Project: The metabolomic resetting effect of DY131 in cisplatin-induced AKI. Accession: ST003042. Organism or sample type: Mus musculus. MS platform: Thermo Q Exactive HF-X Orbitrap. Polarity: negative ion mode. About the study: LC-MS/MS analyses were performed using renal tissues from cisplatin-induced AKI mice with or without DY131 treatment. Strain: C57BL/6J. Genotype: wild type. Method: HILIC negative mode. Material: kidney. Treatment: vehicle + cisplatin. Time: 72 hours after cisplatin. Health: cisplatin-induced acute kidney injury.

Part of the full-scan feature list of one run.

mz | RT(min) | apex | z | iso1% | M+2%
293.891 | 0.14 | 2.0e4 | - | - | -
74.024 | 0.14 | 1.5e4 | - | - | -
116.070 | 0.15 | 7.0e4 | - | - | -
253.217 | 0.19 | 2.3e4 | - | - | -
191.988 | 0.19 | 2.2e4 | - | - | -
104.034 | 0.20 | 1.7e4 | - | - | -
149.985 | 0.23 | 2.4e4 | - | - | -
235.181 | 0.23 | 1.8e4 | - | - | -
142.050 | 0.28 | 5.0e4 | - | - | -
351.220 | 0.28 | 1.5e4 | - | - | -
282.252 | 0.31 | 1.7e4 | - | - | -
191.055 | 0.31 | 1.7e4 | - | - | -
118.040 | 0.34 | 3.2e4 | - | - | -
162.055 | 0.36 | 1.8e4 | - | - | -
109.051 | 0.53 | 2.7e5 | - | - | -
269.992 | 0.54 | 2.1e5 | - | - | -
85.003 | 0.56 | 2.2e5 | - | - | -
130.943 | 0.56 | 2.1e5 | - | - | -
73.028 | 0.56 | 1.7e5 | - | - | -
143.107 | 0.57 | 1.5e5 | - | - | -
82.953 | 0.57 | 1.4e5 | - | - | -
88.003 | 0.57 | 1.2e5 | - | - | -
121.971 | 0.59 | 2.5e5 | - | - | -
125.928 | 0.59 | 1.0e5 | - | - | -
105.018 | 0.71 | 8.7e4 | - | - | -
141.964 | 0.72 | 2.9e5 | - | - | -
377.236 | 0.72 | 2.8e5 | - | - | -
80.964 | 0.72 | 1.2e5 | - | - | -
451.089 | 0.75 | 2.3e5 | - | - | -
139.937 | 0.75 | 1.7e5 | - | - | -
166.993 | 0.75 | 1.5e5 | - | - | -
196.976 | 0.75 | 1.5e5 | - | - | -
161.044 | 0.75 | 1.3e5 | - | - | -
152.034 | 0.77 | 2.1e5 | - | - | -
151.060 | 0.77 | 1.7e5 | - | - | -
109.941 | 0.77 | 1.1e5 | - | - | -
235.936 | 0.78 | 1.9e5 | - | - | -
476.278 | 0.80 | 1.7e5 | - | - | -
102.018 | 0.80 | 1.1e5 | - | - | -
111.019 | 0.81 | 1.9e5 | - | - | -
73.028 | 0.81 | 1.8e5 | - | - | -
107.049 | 0.81 | 1.8e5 | - | - | -
155.960 | 0.81 | 1.6e5 | - | - | -
247.170 | 0.81 | 1.5e5 | - | - | -
135.044 | 0.81 | 1.2e5 | - | - | -
188.019 | 0.83 | 2.3e5 | - | - | -
116.034 | 0.83 | 1.3e5 | - | - | -
347.962 | 0.83 | 1.1e5 | - | - | -
191.055 | 0.83 | 1.1e5 | - | - | -
273.028 | 0.84 | 8.5e4 | - | - | -
845.610 | 0.86 | 1.9e5 | - | - | -
225.007 | 0.86 | 9.6e4 | - | - | -
791.542 | 0.86 | 5.9e4 | - | - | -
299.259 | 0.86 | 5.7e4 | - | - | -
751.546 | 0.86 | 4.9e4 | - | - | -
83.024 | 0.87 | 2.3e5 | - | - | -
146.023 | 0.87 | 1.7e5 | - | - | -
373.295 | 0.87 | 1.1e5 | - | - | -
185.027 | 0.87 | 1.1e5 | - | - | -
92.024 | 0.87 | 8.2e4 | - | - | -
312.171 | 0.87 | 6.3e4 | - | - | -
204.050 | 0.87 | 5.9e4 | - | - | -
169.122 | 0.89 | 2.6e5 | - | - | -
351.963 | 0.89 | 2.4e5 | - | - | -
136.942 | 0.89 | 1.8e5 | - | - | -
172.024 | 0.89 | 9.7e4 | - | - | -
248.095 | 0.89 | 5.7e4 | - | - | -
84.008 | 0.89 | 5.5e4 | - | - | -
349.962 | 0.90 | 2.2e5 | 1 | 37 | -
144.029 | 0.90 | 1.5e5 | - | - | -
423.238 | 0.90 | 9.4e4 | - | - | -
241.011 | 0.90 | 5.7e4 | - | - | -
407.244 | 0.90 | 4.8e4 | - | - | -
191.018 | 0.90 | 2.2e4 | - | - | -
259.012 | 0.92 | 1.9e5 | - | - | -
736.521 | 0.92 | 1.2e5 | - | - | -
156.989 | 0.92 | 1.1e5 | - | - | -
348.965 | 0.92 | 7.1e4 | - | - | -
872.580 | 0.94 | 2.9e4 | - | - | -
163.039 | 0.95 | 2.9e5 | - | - | -
211.047 | 0.95 | 2.6e5 | - | - | -
419.255 | 0.95 | 2.0e5 | 1 | 23 | -
100.003 | 0.95 | 1.2e5 | - | - | -
243.017 | 0.95 | 1.1e5 | - | - | -
177.164 | 0.95 | 6.3e4 | - | - | -
206.154 | 0.95 | 6.0e4 | - | - | -
323.027 | 0.95 | 5.7e4 | - | - | -
91.054 | 0.95 | 4.4e4 | - | - | -
234.080 | 0.97 | 2.1e5 | - | - | -
215.164 | 0.97 | 1.6e5 | - | - | -
154.036 | 0.97 | 1.4e5 | - | - | -
384.257 | 0.97 | 8.4e4 | - | - | -
167.979 | 0.97 | 5.5e4 | - | - | -
243.992 | 0.98 | 2.8e5 | - | - | -
282.988 | 0.98 | 2.5e5 | - | - | -
239.030 | 0.98 | 1.2e5 | - | - | -
382.242 | 0.98 | 8.7e4 | - | - | -
323.259 | 0.98 | 6.5e4 | - | - | -
783.517 | 1.00 | 2.5e5 | - | - | -
795.517 | 1.00 | 2.3e5 | - | - | -
482.119 | 1.00 | 1.0e5 | - | - | -
127.002 | 1.00 | 9.0e4 | - | - | -
214.035 | 1.00 | 8.6e4 | - | - | -
787.511 | 1.00 | 7.4e4 | - | - | -
194.045 | 1.00 | 7.1e4 | - | - | -
216.014 | 1.00 | 7.0e4 | - | - | -
308.117 | 1.00 | 5.9e4 | - | - | -
76.969 | 1.00 | 4.3e4 | - | - | -
150.022 | 1.00 | 3.7e4 | - | - | -
101.060 | 1.01 | 2.6e5 | - | - | -
293.175 | 1.01 | 2.5e5 | - | - | -
360.149 | 1.01 | 8.1e4 | - | - | -
814.561 | 1.01 | 6.4e4 | - | - | -
725.532 | 1.01 | 5.3e4 | - | - | -
740.522 | 1.03 | 2.8e5 | - | - | -
377.246 | 1.03 | 1.8e5 | - | - | -
736.492 | 1.03 | 7.0e4 | - | - | -
870.615 | 1.03 | 6.0e4 | - | - | -
201.024 | 1.03 | 5.5e4 | - | - | -
174.011 | 1.03 | 5.0e4 | - | - | -
392.174 | 1.03 | 4.4e4 | - | - | -
267.196 | 1.04 | 2.9e5 | - | - | -
819.592 | 1.04 | 2.3e5 | - | - | -
309.170 | 1.04 | 2.1e5 | - | - | -
243.196 | 1.04 | 1.8e5 | - | - | -
126.030 | 1.04 | 7.9e4 | - | - | -
714.507 | 1.04 | 7.6e4 | - | - | -
133.049 | 1.04 | 3.6e4 | - | - | -
217.002 | 1.06 | 1.2e5 | - | - | -
193.071 | 1.06 | 7.6e4 | - | - | -
231.941 | 1.06 | 6.3e4 | - | - | -
259.012 | 1.07 | 2.4e5 | - | - | -
721.502 | 1.07 | 1.2e5 | - | - | -
229.944 | 1.07 | 8.5e4 | - | - | -
719.486 | 1.07 | 7.0e4 | 1 | 60 | -
218.048 | 1.07 | 6.3e4 | - | - | -
157.050 | 1.09 | 1.7e5 | - | - | -
874.595 | 1.09 | 1.5e5 | 1 | 53 | -
888.576 | 1.09 | 1.5e5 | 1 | 60 | -
792.579 | 1.09 | 1.3e5 | - | - | -
342.247 | 1.09 | 1.2e5 | - | - | -
742.537 | 1.09 | 1.2e5 | - | - | -
185.117 | 1.09 | 1.1e5 | - | - | -
221.066 | 1.09 | 8.0e4 | - | - | -
144.044 | 1.09 | 6.4e4 | - | - | -
90.985 | 1.09 | 5.8e4 | - | - | -
160.024 | 1.09 | 3.6e4 | - | - | -
892.607 | 1.10 | 2.4e5 | 1 | 60 | 31
890.590 | 1.10 | 1.9e5 | 1 | 52 | -
132.065 | 1.10 | 6.1e4 | - | - | -
912.575 | 1.10 | 6.0e4 | - | - | -
124.970 | 1.12 | 2.9e5 | - | - | -
123.978 | 1.12 | 1.5e5 | - | - | -
156.000 | 1.12 | 8.5e4 | - | - | -
323.259 | 1.12 | 5.6e4 | - | - | -
159.065 | 1.12 | 4.8e4 | - | - | -
264.091 | 1.13 | 8.5e4 | - | - | -
162.055 | 1.13 | 3.4e4 | - | - | -
169.086 | 1.15 | 7.6e4 | - | - | -
97.039 | 1.18 | 1.5e5 | - | - | -
130.021 | 1.18 | 8.2e4 | - | - | -
222.914 | 1.18 | 8.2e4 | - | - | -
163.006 | 1.18 | 7.7e4 | - | - | -
220.917 | 1.21 | 8.1e4 | - | - | -
320.080 | 1.22 | 1.5e5 | - | - | -
309.058 | 1.22 | 1.1e5 | - | - | -
174.016 | 1.22 | 8.0e4 | - | - | -
156.990 | 1.22 | 6.7e4 | - | - | -
182.012 | 1.22 | 5.7e4 | - | - | -
184.024 | 1.22 | 4.6e4 | - | - | -
185.986 | 1.22 | 3.7e4 | - | - | -
219.175 | 1.22 | 2.7e4 | - | - | -
124.006 | 1.24 | 1.8e5 | - | - | -
451.089 | 1.24 | 6.5e4 | - | - | -
160.060 | 1.24 | 5.8e4 | - | - | -
284.992 | 1.24 | 5.5e4 | - | - | -
71.013 | 1.25 | 1.4e5 | - | - | -
194.989 | 1.27 | 1.5e5 | - | - | -
826.594 | 1.27 | 1.2e5 | - | - | -
103.980 | 1.27 | 5.9e4 | - | - | -
326.187 | 1.27 | 3.7e4 | - | - | -
273.025 | 1.28 | 1.1e5 | - | - | -
237.062 | 1.30 | 1.3e5 | - | - | -
331.060 | 1.30 | 1.0e5 | - | - | -
160.039 | 1.30 | 8.1e4 | - | - | -
213.149 | 1.31 | 2.2e5 | - | - | -
114.018 | 1.31 | 9.1e4 | - | - | -
221.029 | 1.31 | 5.7e4 | - | - | -
101.060 | 1.33 | 2.8e5 | - | - | -
215.164 | 1.33 | 1.6e5 | - | - | -
196.010 | 1.34 | 2.6e5 | - | - | -
170.996 | 1.34 | 9.7e4 | - | - | -
372.985 | 1.34 | 8.4e4 | - | - | -
84.008 | 1.34 | 6.7e4 | - | - | -
273.063 | 1.36 | 9.1e4 | - | - | -
254.176 | 1.36 | 8.0e4 | - | - | -
892.583 | 1.37 | 1.8e5 | - | - | -
920.612 | 1.37 | 1.2e5 | - | - | -
894.597 | 1.37 | 1.1e5 | - | - | -
902.603 | 1.39 | 2.1e5 | 1 | 71 | 35
199.097 | 1.39 | 1.2e5 | - | - | -
245.029 | 1.39 | 9.3e4 | - | - | -
896.613 | 1.40 | 1.0e5 | - | - | -
944.612 | 1.40 | 7.6e4 | - | - | -
919.599 | 1.40 | 5.9e4 | - | - | -
163.017 | 1.45 | 2.8e5 | - | - | -
110.043 | 1.45 | 9.1e4 | - | - | -
278.106 | 1.46 | 2.0e5 | - | - | -
892.609 | 1.48 | 1.7e5 | 1 | 56 | -
86.024 | 1.48 | 1.1e5 | - | - | -
294.101 | 1.48 | 8.8e4 | - | - | -
824.582 | 1.48 | 8.0e4 | - | - | -
228.990 | 1.48 | 3.4e4 | - | - | -
220.917 | 1.48 | 3.0e4 | - | - | -
179.055 | 1.49 | 1.7e5 | - | - | -
156.004 | 1.49 | 4.4e4 | - | - | -
203.037 | 1.51 | 3.8e4 | - | - | -
451.090 | 1.52 | 4.3e4 | - | - | -
199.108 | 1.54 | 1.2e5 | - | - | -
125.928 | 1.54 | 1.1e5 | - | - | -
153.472 | 1.54 | 9.2e4 | - | - | -
889.578 | 1.54 | 5.5e4 | - | - | -
894.618 | 1.54 | 5.4e4 | - | - | -
93.008 | 1.54 | 3.8e4 | - | - | -
248.078 | 1.55 | 2.7e5 | - | - | -
144.029 | 1.55 | 7.4e4 | - | - | -
870.615 | 1.55 | 6.0e4 | - | - | -
308.099 | 1.57 | 1.6e5 | - | - | -
196.044 | 1.57 | 8.7e4 | - | - | -
159.029 | 1.58 | 2.8e5 | - | - | -
178.050 | 1.58 | 2.1e5 | - | - | -
296.082 | 1.58 | 1.9e5 | - | - | -
297.152 | 1.58 | 1.7e5 | - | - | -
136.942 | 1.58 | 1.6e5 | - | - | -
217.065 | 1.58 | 1.5e5 | - | - | -
179.996 | 1.58 | 7.2e4 | - | - | -
213.016 | 1.58 | 3.7e4 | - | - | -
127.111 | 1.60 | 2.8e5 | - | - | -
211.047 | 1.60 | 1.5e5 | - | - | -
153.091 | 1.60 | 1.5e5 | - | - | -
126.030 | 1.60 | 1.3e5 | - | - | -
399.310 | 1.60 | 1.1e5 | - | - | -
415.098 | 1.60 | 1.1e5 | - | - | -
105.018 | 1.60 | 8.4e4 | - | - | -
401.326 | 1.60 | 7.7e4 | - | - | -
222.043 | 1.60 | 7.3e4 | - | - | -
208.008 | 1.60 | 5.9e4 | - | - | -
751.546 | 1.61 | 2.9e5 | - | - | -
736.493 | 1.61 | 2.0e5 | - | - | -
96.959 | 1.61 | 1.4e5 | - | - | -
138.969 | 1.61 | 1.4e5 | - | - | -
964.593 | 1.61 | 5.4e4 | - | - | -
128.034 | 1.63 | 2.6e5 | - | - | -
269.992 | 1.63 | 1.8e5 | - | - | -
714.506 | 1.63 | 1.8e5 | - | - | -
127.002 | 1.63 | 1.7e5 | - | - | -
312.171 | 1.63 | 5.7e4 | - | - | -
310.174 | 1.63 | 4.9e4 | - | - | -
83.012 | 1.64 | 2.5e5 | - | - | -
131.993 | 1.64 | 1.6e5 | - | - | -
144.029 | 1.64 | 1.6e5 | - | - | -
700.527 | 1.64 | 1.2e5 | - | - | -
826.594 | 1.64 | 1.1e5 | - | - | -
531.271 | 1.64 | 1.1e5 | - | - | -
237.061 | 1.64 | 1.0e5 | - | - | -
162.019 | 1.64 | 7.3e4 | - | - | -
339.199 | 1.64 | 5.8e4 | - | - | -
364.052 | 1.64 | 5.0e4 | - | - | -
253.216 | 1.66 | 2.9e5 | - | - | -
121.991 | 1.66 | 2.2e5 | - | - | -
556.275 | 1.66 | 2.1e5 | - | - | -
867.593 | 1.66 | 1.9e5 | - | - | -
293.175 | 1.66 | 1.3e5 | - | - | -
116.034 | 1.66 | 1.3e5 | - | - | -
329.176 | 1.66 | 1.3e5 | - | - | -
254.175 | 1.66 | 1.2e5 | - | - | -
409.272 | 1.66 | 1.1e5 | - | - | -
227.201 | 1.66 | 1.1e5 | - | - | -
351.056 | 1.66 | 9.6e4 | - | - | -
347.025 | 1.66 | 8.7e4 | - | - | -
284.992 | 1.66 | 7.9e4 | - | - | -
251.201 | 1.66 | 7.8e4 | - | - | -
94.029 | 1.66 | 7.5e4 | - | - | -
216.014 | 1.66 | 6.3e4 | - | - | -
250.075 | 1.66 | 5.7e4 | - | - | -
187.006 | 1.67 | 2.5e5 | - | - | -
191.019 | 1.67 | 2.5e5 | - | - | -
325.183 | 1.67 | 2.3e5 | - | - | -
309.170 | 1.67 | 2.1e5 | - | - | -
309.058 | 1.67 | 1.0e5 | - | - | -
698.510 | 1.67 | 9.8e4 | - | - | -
160.024 | 1.67 | 8.2e4 | - | - | -
270.976 | 1.67 | 8.1e4 | - | - | -
251.016 | 1.67 | 7.3e4 | - | - | -
185.118 | 1.67 | 6.8e4 | - | - | -
199.060 | 1.69 | 2.1e5 | - | - | -
219.007 | 1.69 | 1.9e5 | - | - | -
214.017 | 1.69 | 1.7e5 | - | - | -
726.542 | 1.69 | 1.3e5 | - | - | -
154.036 | 1.69 | 1.2e5 | - | - | -
215.164 | 1.69 | 9.0e4 | - | - | -
209.117 | 1.69 | 5.4e4 | - | - | -
246.055 | 1.69 | 4.9e4 | - | - | -
213.016 | 1.69 | 4.3e4 | - | - | -
164.020 | 1.70 | 1.4e5 | - | - | -
126.018 | 1.72 | 1.3e5 | - | - | -
239.077 | 1.72 | 5.1e4 | - | - | -
90.027 | 1.72 | 4.8e4 | - | - | -
242.121 | 1.72 | 4.6e4 | - | - | -
224.059 | 1.73 | 2.6e5 | - | - | -
169.086 | 1.73 | 1.3e5 | - | - | -
183.102 | 1.73 | 1.2e5 | - | - | -
307.024 | 1.75 | 5.1e4 | - | - | -
100.003 | 1.76 | 5.7e4 | - | - | -
236.023 | 1.78 | 7.2e4 | - | - | -
170.008 | 1.78 | 4.9e4 | - | - | -
185.081 | 1.79 | 5.6e4 | - | - | -
91.029 | 1.81 | 2.8e4 | - | - | -
202.026 | 1.82 | 2.3e5 | - | - | -
103.980 | 1.82 | 6.8e4 | - | - | -
264.981 | 1.82 | 5.6e4 | - | - | -
294.046 | 1.82 | 2.9e4 | - | - | -
256.031 | 1.82 | 2.8e4 | - | - | -
329.030 | 1.84 | 1.5e5 | - | - | -
188.019 | 1.85 | 4.1e4 | - | - | -
250.144 | 1.85 | 2.9e4 | - | - | -
184.060 | 1.87 | 1.3e5 | - | - | -
290.063 | 1.87 | 5.1e4 | - | - | -
401.084 | 1.87 | 2.1e4 | - | - | -
170.996 | 1.88 | 2.5e5 | - | - | -
279.101 | 1.88 | 1.3e5 | - | - | -
90.027 | 1.88 | 3.7e4 | - | - | -
199.035 | 1.90 | 7.8e4 | - | - | -
263.043 | 1.90 | 7.8e4 | - | - | -
187.036 | 1.91 | 1.9e5 | - | - | -
508.275 | 1.91 | 1.7e5 | - | - | -
770.513 | 1.91 | 7.3e4 | 1 | 62 | -
185.986 | 1.91 | 4.0e4 | - | - | -
437.074 | 1.93 | 7.0e4 | - | - | -
107.049 | 1.93 | 6.6e4 | - | - | -
213.112 | 1.96 | 8.5e4 | - | - | -
284.267 | 1.96 | 2.9e4 | - | - | -
158.910 | 1.96 | 2.8e4 | - | - | -
242.175 | 1.97 | 2.0e5 | 1 | 20 | -
230.121 | 1.97 | 5.4e4 | - | - | -
828.608 | 1.97 | 3.7e4 | - | - | -
353.084 | 1.97 | 3.6e4 | - | - | -
236.059 | 1.99 | 6.1e4 | - | - | -
265.074 | 1.99 | 3.9e4 | - | - | -
197.031 | 1.99 | 3.5e4 | - | - | -
698.511 | 2.00 | 4.3e4 | - | - | -
199.169 | 2.00 | 4.1e4 | - | - | -
208.984 | 2.00 | 3.6e4 | - | - | -
323.018 | 2.00 | 3.5e4 | - | - | -
130.930 | 2.00 | 3.2e4 | - | - | -
207.024 | 2.02 | 4.4e4 | - | - | -
180.033 | 2.04 | 2.8e5 | - | - | -
156.000 | 2.04 | 5.4e4 | - | - | -
393.049 | 2.05 | 1.7e5 | 1 | 15 | -
149.968 | 2.05 | 9.6e4 | - | - | -
250.056 | 2.05 | 4.2e4 | - | - | -
165.054 | 2.07 | 2.8e5 | - | - | -
157.122 | 2.07 | 1.6e5 | - | - | -
838.560 | 2.07 | 5.5e4 | - | - | -
93.008 | 2.08 | 3.3e4 | - | - | -
843.594 | 2.10 | 2.9e5 | - | - | -
845.610 | 2.10 | 2.8e5 | - | - | -
169.086 | 2.10 | 4.0e4 | - | - | -
930.570 | 2.10 | 3.1e4 | - | - | -
167.969 | 2.10 | 2.2e4 | - | - | -
802.595 | 2.11 | 7.6e4 | - | - | -
284.992 | 2.11 | 7.3e4 | - | - | -
277.086 | 2.11 | 5.1e4 | - | - | -
115.039 | 2.13 | 1.9e5 | - | - | -
96.008 | 2.13 | 1.4e5 | - | - | -
206.154 | 2.13 | 4.4e4 | - | - | -
846.618 | 2.14 | 1.3e5 | - | - | -
768.544 | 2.16 | 1.9e5 | 1 | 29 | -
177.981 | 2.17 | 2.1e5 | - | - | -
299.070 | 2.17 | 2.0e5 | - | - | -
215.041 | 2.17 | 1.4e5 | - | - | -
250.038 | 2.17 | 1.2e5 | - | - | -
125.928 | 2.17 | 1.0e5 | - | - | -
803.601 | 2.17 | 5.9e4 | - | - | -
725.531 | 2.17 | 5.6e4 | - | - | -
242.015 | 2.17 | 3.6e4 | - | - | -
172.035 | 2.19 | 2.8e5 | - | - | -
173.117 | 2.19 | 9.5e4 | - | - | -
162.040 | 2.19 | 4.5e4 | - | - | -
306.065 | 2.20 | 6.2e4 | - | - | -
293.051 | 2.20 | 4.3e4 | - | - | -
357.112 | 2.20 | 3.8e4 | - | - | -
94.029 | 2.22 | 9.0e4 | - | - | -
86.784 | 2.22 | 5.8e4 | - | - | -
83.024 | 2.23 | 1.2e5 | - | - | -
214.035 | 2.23 | 3.6e4 | - | - | -
126.091 | 2.25 | 1.8e5 | - | - | -
207.044 | 2.25 | 1.1e5 | - | - | -
80.964 | 2.25 | 1.0e5 | - | - | -
153.472 | 2.25 | 9.0e4 | - | - | -
